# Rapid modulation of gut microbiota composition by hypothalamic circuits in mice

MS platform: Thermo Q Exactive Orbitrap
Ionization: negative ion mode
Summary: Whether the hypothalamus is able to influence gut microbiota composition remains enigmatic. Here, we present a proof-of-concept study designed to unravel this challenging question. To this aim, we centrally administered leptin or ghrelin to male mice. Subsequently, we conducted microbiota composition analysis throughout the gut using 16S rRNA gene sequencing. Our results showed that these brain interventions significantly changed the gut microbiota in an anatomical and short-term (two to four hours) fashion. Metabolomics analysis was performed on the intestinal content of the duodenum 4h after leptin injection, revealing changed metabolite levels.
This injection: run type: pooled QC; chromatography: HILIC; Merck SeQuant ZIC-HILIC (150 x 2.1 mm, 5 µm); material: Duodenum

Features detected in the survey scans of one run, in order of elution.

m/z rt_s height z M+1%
68.9958 1543 5.4e5 - -
91.0280 1543 3.6e5 - -
187.8528 1543 6.8e4 - -
199.8505 1543 6.0e4 - -
142.9973 1543 5.1e4 - -
158.0832 1543 4.1e4 - -
148.9197 1543 2.6e4 - -
201.9066 1546 5.2e4 - -
178.9213 1546 4.7e4 - -
244.9852 1546 4.6e4 - -
374.8804 1546 3.9e4 - -
62.0013 1546 1.9e4 - -
98.0256 1550 6.4e4 - -
146.0470 1550 5.8e4 - -
90.9114 1550 4.0e4 - -
191.9327 1550 3.7e4 - -
192.8563 1550 3.3e4 - -
116.0366 1553 5.6e4 - -
101.0256 1553 5.0e4 - -
174.8297 1553 3.9e4 - -
170.8342 1556 1.6e5 - -
197.8528 1556 1.2e5 - -
187.8528 1556 6.5e4 - -
115.0050 1556 4.2e4 - -
294.8966 1556 3.6e4 - -
305.8760 1556 3.3e4 - -
209.9348 1559 4.0e4 - -
277.9063 1559 3.1e4 - -
90.9809 1562 4.0e5 - -
61.9898 1562 4.8e4 - -
182.9770 1562 4.8e4 - -
282.9405 1562 4.4e4 - -
165.8376 1562 3.0e4 - -
168.8372 1566 1.2e5 - -
195.8558 1566 9.9e4 - -
172.8311 1566 8.7e4 - -
316.8743 1566 4.4e4 - -
164.9581 1566 4.3e4 - -
178.8441 1566 3.7e4 - -
145.0630 1566 3.1e4 - -
68.9954 1569 4.8e5 - -
182.9974 1569 1.3e5 - -
129.0401 1569 3.6e4 - -
136.0357 1569 3.5e4 - -
176.8442 1569 3.3e4 - -
191.8632 1572 5.9e4 - -
159.0674 1572 4.4e4 - -
259.8158 1572 4.1e4 - -
136.8959 1572 3.9e4 - -
130.0521 1572 3.6e4 - -
184.9029 1572 3.5e4 - -
84.0097 1572 3.2e4 - -
228.9826 1575 1.0e5 - -
93.0099 1575 5.5e4 - -
126.0210 1575 4.8e4 - -
243.0096 1575 4.0e4 - -
159.9873 1575 3.8e4 - -
196.9475 1575 3.8e4 - -
194.0829 1575 3.1e4 - -
295.2275 1575 2.9e4 - -
140.9873 1579 5.2e5 - -
91.0279 1579 3.8e5 - -
122.8955 1579 3.0e5 - -
187.8707 1579 8.2e4 - -
292.8960 1579 7.3e4 - -
255.9218 1579 4.8e4 - -
403.3068 1579 4.3e4 - -
159.9662 1579 4.2e4 - -
201.9067 1579 3.2e4 - -
141.9867 1579 2.5e4 - -
90.9964 1582 1.8e5 - -
187.9350 1582 6.7e4 - -
181.9481 1582 6.1e4 - -
184.8953 1582 3.5e4 - -
219.8459 1582 3.2e4 - -
61.9752 1582 2.7e4 - -
146.9732 1585 8.2e4 - -
208.9740 1585 5.0e4 - -
267.8743 1585 3.1e4 - -
115.0162 1588 3.3e4 - -
217.9921 1588 2.7e4 - -
236.9533 1591 1.2e5 - -
117.9299 1591 5.1e4 - -
335.8911 1591 4.3e4 - -
164.0725 1591 3.9e4 - -
186.8926 1591 3.5e4 - -
221.8426 1591 3.2e4 - -
272.9115 1591 3.2e4 - -
90.9812 1595 3.8e5 - -
188.9501 1595 5.1e4 - -
146.9729 1598 8.0e4 - -
91.9908 1598 7.8e4 - -
152.8847 1598 3.1e4 - -
187.8703 1601 9.9e4 - -
286.9116 1601 7.9e4 - -
163.9299 1601 5.2e4 - -
312.9288 1601 3.9e4 - -
182.9977 1604 1.8e5 - -
146.9609 1607 7.7e4 - -
194.0828 1607 3.4e4 - -
165.8377 1607 3.3e4 - -
182.9974 1611 1.8e5 - -
286.9507 1611 7.9e4 - -
214.9540 1611 5.5e4 - -
249.9221 1611 4.1e4 - -
154.9292 1611 3.0e4 - -
186.8983 1614 4.7e5 - -
90.9805 1614 2.4e5 - -
124.8923 1614 1.2e5 - -
237.9503 1614 8.7e4 - -
209.9347 1614 5.7e4 - -
102.9497 1614 5.1e4 - -
183.0050 1614 5.0e4 - -
147.9713 1614 4.0e4 - -
182.9828 1617 2.5e5 - -
170.8850 1617 9.9e4 - -
349.8579 1617 5.4e4 - -
130.9935 1617 4.6e4 - -
254.0150 1617 4.3e4 - -
145.0631 1617 4.1e4 - -
666.1629 1617 3.7e4 - -
238.9320 1617 3.5e4 - -
91.0283 1620 2.6e5 - -
90.9862 1620 7.0e4 - -
154.9973 1620 5.7e4 - -
244.9855 1620 3.8e4 - -
122.9769 1620 3.5e4 - -
159.9730 1624 1.5e5 - -
125.8741 1624 5.1e4 - -
218.9016 1624 4.2e4 - -
182.9226 1624 3.7e4 - -
294.8966 1624 3.6e4 - -
339.2002 1624 3.4e4 - -
94.0121 1627 6.9e4 - -
184.9029 1627 4.8e4 - -
191.0104 1627 3.6e4 - -
210.8677 1627 3.5e4 - -
215.8811 1630 2.3e5 - -
213.8841 1630 1.9e5 - -
90.9800 1630 1.7e5 - -
374.8799 1630 8.4e4 - -
91.0225 1630 7.2e4 - -
138.8613 1630 4.9e4 - -
194.9063 1630 3.8e4 - -
245.9025 1630 3.4e4 - -
475.8319 1630 3.3e4 - -
144.0676 1630 2.5e4 - -
172.9587 1633 1.9e5 - -
210.9320 1633 1.7e5 - -
187.8707 1633 9.3e4 - -
213.9172 1633 9.2e4 - -
313.9308 1633 8.2e4 - -
146.9840 1633 7.1e4 - -
375.2756 1633 6.4e4 - -
61.9900 1633 6.3e4 - -
157.9718 1633 5.1e4 - -
100.9344 1633 3.9e4 - -
196.9212 1633 3.4e4 - -
219.9635 1633 3.3e4 - -
212.8852 1636 5.1e5 - -
91.0145 1636 1.4e5 - -
214.8917 1636 8.2e4 - -
146.9734 1636 7.9e4 - -
194.1041 1636 7.5e4 - -
299.9309 1636 4.7e4 - -
322.8389 1636 3.9e4 - -
184.8951 1636 3.9e4 - -
183.0044 1639 7.5e4 - -
249.8918 1639 2.7e4 - -
208.9351 1643 3.9e5 - -
228.9825 1643 1.4e5 - -
239.9038 1643 1.3e5 - -
401.8990 1643 1.3e5 - -
242.8995 1643 5.5e4 - -
299.9189 1643 4.4e4 - -
316.9104 1643 4.1e4 - -
295.9203 1643 2.9e4 - -
127.9405 1646 4.3e4 - -
164.0725 1646 3.8e4 - -
188.8622 1649 4.7e5 - -
90.9802 1649 1.5e5 - -
452.3016 1649 7.2e4 - -
144.9786 1649 5.2e4 - -
91.0276 1652 3.6e5 - -
347.8610 1652 8.4e4 - -
61.9862 1652 8.2e4 - -
132.0314 1652 4.4e4 - -
160.9632 1652 3.9e4 - -
232.9250 1652 3.7e4 - -
316.8745 1652 3.7e4 - -
403.3064 1652 3.5e4 - -
210.8677 1652 3.4e4 - -
189.8660 1656 1.9e5 - -
188.8955 1656 1.7e5 - -
139.8739 1656 6.5e4 - -
181.9007 1656 4.3e4 - -
282.9407 1656 4.1e4 - -
245.9026 1656 3.8e4 - -
113.0257 1656 3.5e4 - -
185.8964 1656 3.5e4 - -
